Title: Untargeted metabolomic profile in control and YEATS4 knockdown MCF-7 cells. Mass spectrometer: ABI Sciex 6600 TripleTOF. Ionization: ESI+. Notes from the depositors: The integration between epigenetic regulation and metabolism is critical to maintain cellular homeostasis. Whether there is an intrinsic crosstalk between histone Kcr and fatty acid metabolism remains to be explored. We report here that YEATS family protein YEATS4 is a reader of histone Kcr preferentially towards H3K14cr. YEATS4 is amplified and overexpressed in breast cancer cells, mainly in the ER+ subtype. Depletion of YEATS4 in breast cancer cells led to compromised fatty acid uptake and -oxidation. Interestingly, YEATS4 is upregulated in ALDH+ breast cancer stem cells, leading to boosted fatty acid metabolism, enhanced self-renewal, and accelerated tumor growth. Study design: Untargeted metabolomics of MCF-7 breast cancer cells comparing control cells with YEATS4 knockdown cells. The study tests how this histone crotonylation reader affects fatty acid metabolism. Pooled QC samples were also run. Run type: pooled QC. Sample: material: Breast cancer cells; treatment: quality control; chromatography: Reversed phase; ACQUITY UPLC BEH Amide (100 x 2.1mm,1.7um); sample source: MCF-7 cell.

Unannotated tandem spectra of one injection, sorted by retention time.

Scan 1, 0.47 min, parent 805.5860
strong (>30%): 651.564
medium (5-30%): 311.249 341.320 625.545 788.562
weak (<5%): 163.154 215.185 295.247 313.260 339.298 397.327 460.294 649.546 805.587

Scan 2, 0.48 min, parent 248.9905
strong (>30%): 59.049 62.979 86.047 115.155 136.054 144.088 161.089 169.012 189.805 193.062 242.847
medium (5-30%): 176.836 178.111 178.975 179.867 181.912 190.074 191.896 192.063 193.841 195.878 196.216 197.075 199.011 200.077 203.068 203.864 203.964 207.136 212.090 220.873 224.897 226.933 228.955 231.929 233.208

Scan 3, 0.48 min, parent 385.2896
strong (>30%): 67.056 79.056 81.073 91.056 93.074 119.090 385.293
medium (5-30%): 57.034 69.074 77.019 105.077 107.087 109.106 117.076 119.929 121.106 123.117 128.148 131.087 133.108 135.083 137.100 143.090 144.065 145.112 147.122 149.106 157.103 158.094 161.138 163.144 171.125 175.119 180.876 189.151 295.218

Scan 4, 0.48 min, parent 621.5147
strong (>30%): 621.516
medium (5-30%): 79.056 95.086 119.088 121.104 123.120 131.089 135.126 145.106 183.123 203.113 237.233 509.220 565.281 603.562
weak (<5%): 143.115 159.091 163.113 171.123 173.086 177.167 187.158 197.131 199.119 213.167 215.150 277.297 285.080 305.776 310.211 311.269 335.182 339.298 352.244 391.066 402.270

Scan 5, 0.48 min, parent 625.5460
strong (>30%): 339.293 625.555
medium (5-30%): 79.061 95.090 119.088 203.181 552.345 608.436 621.527
weak (<5%): 69.070 123.100 123.837 131.097 133.108 135.119 137.135 147.115 157.110 159.124 164.174 175.148 186.108 216.845 221.090 239.246 241.165 247.257 265.254 267.217 279.134 335.195 340.301 341.284 355.074 364.167 371.171

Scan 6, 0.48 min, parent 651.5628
strong (>30%): 651.557
medium (5-30%): 69.070 95.088 104.934 159.123 278.159 293.234 341.323 386.380 433.944 552.368 625.555 633.634
weak (<5%): 83.092 107.091 113.039 121.109 133.101 135.126 145.104 173.105 194.210 199.115 203.079 205.917 265.254 267.279 271.836 283.192 291.341 309.380 313.260 339.314 341.154 370.108 371.274

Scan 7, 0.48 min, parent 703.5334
strong (>30%): 549.508
medium (5-30%): 651.560
weak (<5%): 430.239

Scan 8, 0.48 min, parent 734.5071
strong (>30%): 549.514 575.535 597.511
medium (5-30%): 131.042 135.118 139.847 149.034 159.989 189.165 201.165 203.875 217.821 225.011 236.085 237.226 241.200 245.212 262.075 267.212 287.251 332.696 338.194 339.308 350.747 352.951 358.877 359.007 359.308 373.802 388.846 389.320 407.348 432.277 435.306 591.559 613.077

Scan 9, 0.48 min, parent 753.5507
strong (>30%): 313.288 599.522
medium (5-30%): 269.242 287.249 432.268 575.532 664.488 734.485
weak (<5%): 159.982 189.178 191.186 194.012 203.187 205.141 211.887 219.184 237.209 239.248 243.212 245.094 245.234 259.255 289.262 293.116 311.254 315.261 327.268 331.269 339.151 339.280 349.196 431.257 437.367 597.518 703.309 736.539

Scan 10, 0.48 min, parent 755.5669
strong (>30%): 601.544
medium (5-30%): 287.249 599.519 738.532 753.552
weak (<5%): 195.031 263.241 311.281 339.306 363.307 432.265 458.282 475.398 604.242 659.776 664.492 682.545

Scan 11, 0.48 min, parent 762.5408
strong (>30%): 287.249 601.547 603.552 625.545 762.533
medium (5-30%): 47.043 100.078 149.108 159.971 171.123 171.979 199.850 211.137 215.181 225.072 249.110 265.265 311.271 335.246 337.279 339.298 340.259 341.263 387.320 387.849 415.338 416.347 417.052 458.294 491.425 519.454 543.961 590.517 663.492 727.596 745.603

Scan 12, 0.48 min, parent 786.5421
strong (>30%): 293.244 311.241 649.531 664.477 786.539
medium (5-30%): 179.115 183.797 188.937 189.128 225.874 227.751 229.149 253.125 269.245 283.204 285.201 287.261 290.914 296.722 307.225 307.950 308.165 339.308 395.335 467.434 603.552 607.421 608.391 608.572 620.339 621.502 625.548 627.539 631.549 632.605 762.552

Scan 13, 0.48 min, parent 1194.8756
strong (>30%): 1194.868
weak (<5%): 216.151 219.149 230.028 235.090 244.777 274.302 279.022 296.185 298.094 313.193 327.243 392.073 409.857 421.801 426.107 427.675 431.208 433.271 461.863 473.414 475.456 484.285 632.605 649.546 664.495 731.453 785.388 786.555 841.487 897.516 899.623 953.566 994.579 1009.647 1065.724

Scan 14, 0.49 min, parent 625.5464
strong (>30%): 105.065 117.065 265.240 285.231 339.269 341.283 482.342 493.339 511.387 552.305 590.453 608.371
medium (5-30%): 149.123 154.962 159.111 160.951 171.103 173.118 177.118 180.163 191.168 199.140 201.128 220.188 221.077 230.215 247.238 252.762 269.215 292.935 295.229 296.087 311.229 312.242 313.270 331.972

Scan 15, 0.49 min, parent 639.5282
strong (>30%): 293.232 311.244 625.541 639.524
medium (5-30%): 154.116 163.172 173.131 183.175 187.116 188.180 193.087 201.167 203.147 209.142 211.153 213.173 269.229 273.240 309.256 313.285 325.283 325.836 327.263 335.197 338.294 338.995 339.303 340.306 341.318 368.304 385.296 547.490 583.278 604.581 621.534 622.340

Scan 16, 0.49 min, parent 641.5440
strong (>30%): 385.285 641.537
medium (5-30%): 81.070 89.067 117.072 121.107 163.154 173.142 175.156 187.158 201.169 213.143 215.187 265.201 267.217 269.233 283.254 285.235 293.246 311.256 312.259 313.285 339.308 340.311 359.263 382.292 387.301 604.574 623.539 639.349 639.534
weak (<5%): 185.133 189.136 191.890 193.957 199.123

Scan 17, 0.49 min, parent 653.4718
strong (>30%): 119.090
medium (5-30%): 105.072 311.266 313.273 641.555
weak (<5%): 133.070 144.097 199.121 259.119 267.300 285.235 325.288 339.301 354.275 382.281 618.538 635.549

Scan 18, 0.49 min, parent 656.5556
strong (>30%): 311.271
medium (5-30%): 293.239 385.282 621.505 653.582
weak (<5%): 55.060 69.071 81.070 83.088 91.054 93.070 95.089 97.111 107.083 109.102 119.091 120.095 121.103 131.095 133.105 135.126 143.091 149.134 159.119 161.100 171.121 173.134 175.148 185.139 189.136 199.153 211.157 237.228 283.256 639.339 639.531

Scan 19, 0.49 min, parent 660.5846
strong (>30%): 311.271 313.285 339.301 361.293
medium (5-30%): 69.076 81.073 95.085 105.072 107.089 109.103 111.128 121.103 123.115 131.089 133.103 135.119 149.031 157.105 161.138 163.151 171.126 201.167 203.185 215.183 227.183 269.240 285.251 287.256 305.226 314.296 385.293 387.304 389.328 415.326 625.548 643.564

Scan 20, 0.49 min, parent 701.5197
strong (>30%): 547.490
medium (5-30%): 313.283 371.114
weak (<5%): 58.998 285.249 287.246 311.274 325.286 326.288 339.301 355.090 430.266 467.397 557.473 625.552 660.606 666.533 684.481

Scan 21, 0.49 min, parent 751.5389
strong (>30%): 547.497 597.514
medium (5-30%): 175.953 177.129 189.132 194.030 201.163 203.191 217.212 237.231 267.221 269.226 285.239 287.244 311.271 313.283 339.306 343.278 430.248 432.274 448.898 603.558 653.474 663.467 701.577 734.508
weak (<5%): 178.182 187.162 239.246 258.970 259.212 270.265 292.107 312.231 323.006 324.298

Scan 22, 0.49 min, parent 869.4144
strong (>30%): 869.409
medium (5-30%): 395.254 597.507 751.328
weak (<5%): 119.090 199.901 208.101 215.131 217.251 228.991 237.224 238.835 240.197 250.107 252.924 256.722 269.231 277.163 285.239 287.249 309.239 311.244 313.278 316.872 331.830 336.351 337.956 341.141 363.881 365.246 459.236 633.245 663.492 751.497 791.359 862.176

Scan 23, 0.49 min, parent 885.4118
strong (>30%): 885.411
medium (5-30%): 869.400
weak (<5%): 78.919 83.109 91.054 93.002 119.088 124.056 136.064 149.111 169.866 177.210 203.205 203.947 225.152 226.781 231.933 235.261 244.915 269.235 312.211 393.170 405.286 438.258 450.893 475.245 481.895 520.168 536.416 550.259 649.245 731.582 748.576 751.351 767.325 807.375

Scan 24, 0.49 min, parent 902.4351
strong (>30%): 885.415
medium (5-30%): 603.558
weak (<5%): 71.065 631.587 767.341 807.367

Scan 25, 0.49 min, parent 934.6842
strong (>30%): 693.390 749.460 805.524 861.578 885.406
medium (5-30%): 53.051 58.934 150.086 151.093 196.827 208.817 210.855 230.064 231.138 287.887 302.839 318.864 378.444 392.758 417.354 458.808 471.282 477.447 527.334 574.494 600.510 603.120 603.565 604.920 637.343 639.460 650.635 675.360 731.434 843.588 902.411

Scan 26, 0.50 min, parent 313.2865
strong (>30%): 57.035 71.089 83.087 85.104 95.088
medium (5-30%): 41.040 43.056 55.054 67.056 69.071 81.073 84.088 89.064 91.058 96.930 97.104 103.077 105.075 109.106 115.057 116.066 117.092 121.109 123.118 135.118 136.064 137.130 149.027 159.057 161.138 163.154 173.131 183.110 191.093 193.107 313.288

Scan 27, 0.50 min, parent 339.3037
strong (>30%): 55.055 67.055 69.073 83.090 95.086 339.308
medium (5-30%): 41.038 43.054 57.070 71.089 79.061 81.075 85.107 93.074 97.102 98.104 101.066 105.042 107.090 109.102 111.125 117.112 121.109 123.118 125.097 135.121 137.144 139.120 149.135 151.150 153.024 153.128 163.160 165.167 181.177 203.147

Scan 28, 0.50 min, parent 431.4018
strong (>30%): 165.097 166.103 431.400
medium (5-30%): 69.069 71.085 109.105 164.091 205.131 206.133 261.023
weak (<5%): 55.058 57.070 83.085 85.100 121.101 136.088 138.104 139.153 158.103 163.118 167.113 174.112 176.121 177.124 178.107 179.106 180.116 191.106 197.882 207.131 212.112 213.126 215.152 217.088 221.150 395.386

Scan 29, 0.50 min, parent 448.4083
strong (>30%): 164.087 165.093 430.403
medium (5-30%): 71.085 149.029 205.125
weak (<5%): 43.056 57.073 58.074 69.070 85.104 86.108 99.123 150.031 151.084 298.873 387.337 415.375 429.418

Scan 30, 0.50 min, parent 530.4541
strong (>30%): 530.453
medium (5-30%): 292.215 430.397
weak (<5%): 109.102 140.888 141.165 142.167 149.034 150.031 164.080 165.104 170.031 178.146 180.822 205.137 209.130 212.831 218.137 283.275 285.256 291.209 292.852 302.289 311.278 316.357 319.120 350.997 351.229 363.270 368.978 380.667 456.361 491.425 495.380 512.450 528.836

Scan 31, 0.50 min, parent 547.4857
strong (>30%): 530.453
medium (5-30%): 547.490

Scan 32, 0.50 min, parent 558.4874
strong (>30%): 530.459 558.485
medium (5-30%): 292.222 547.490
weak (<5%): 540.472

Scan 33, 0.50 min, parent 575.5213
strong (>30%): 558.489
medium (5-30%): 575.525
weak (<5%): 265.261 530.450

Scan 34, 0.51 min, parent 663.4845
strong (>30%): 551.344 558.489 607.414 663.478
medium (5-30%): 495.289 575.525
weak (<5%): 265.265 439.223 530.450

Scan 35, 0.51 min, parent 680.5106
strong (>30%): 607.418 663.470
medium (5-30%): 495.283 551.348
weak (<5%): 293.333 499.339 624.396 662.685

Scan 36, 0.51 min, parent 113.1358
strong (>30%): 43.031 43.949 44.051 45.961 46.965 51.956 52.954 53.900 58.961 59.893 62.906 63.892 66.053 68.013 70.069 73.891 75.096 77.111 79.927 80.053 81.034 83.092 84.069 86.059 88.955 91.033 92.120 93.860 97.092 97.986 99.974 100.965

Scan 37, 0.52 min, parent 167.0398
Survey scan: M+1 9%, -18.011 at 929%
strong (>30%): 65.044 77.041 93.037 95.051 111.060 121.030 149.026
medium (5-30%): 67.032 69.048 73.955 81.074 91.053 94.042 105.035 107.083 122.036 122.919 123.047 123.847 124.062 124.958 125.841 126.074 128.846 129.927 133.019 134.055 139.067 140.898 143.837 145.040 146.181 152.104 156.055 156.800 162.151

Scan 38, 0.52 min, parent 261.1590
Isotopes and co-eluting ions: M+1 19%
strong (>30%): 73.067 95.086 109.029 121.029 141.080 169.074 197.069
medium (5-30%): 45.017 51.024 54.009 100.083 107.089 111.149 115.056 123.060 148.043 149.027 151.057 151.993 152.980 158.028 159.072 164.081 164.181 170.104 171.119 173.988 174.989 188.090 188.937 189.854 191.859 192.076 194.989 195.973 227.097

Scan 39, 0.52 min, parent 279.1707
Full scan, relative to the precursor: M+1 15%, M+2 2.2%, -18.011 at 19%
strong (>30%): 149.029
medium (5-30%): 57.071
weak (<5%): 201.052

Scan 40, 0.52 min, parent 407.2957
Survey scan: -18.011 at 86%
strong (>30%): 149.027
medium (5-30%): 57.070 69.072 71.086 111.118 167.041
weak (<5%): 129.129
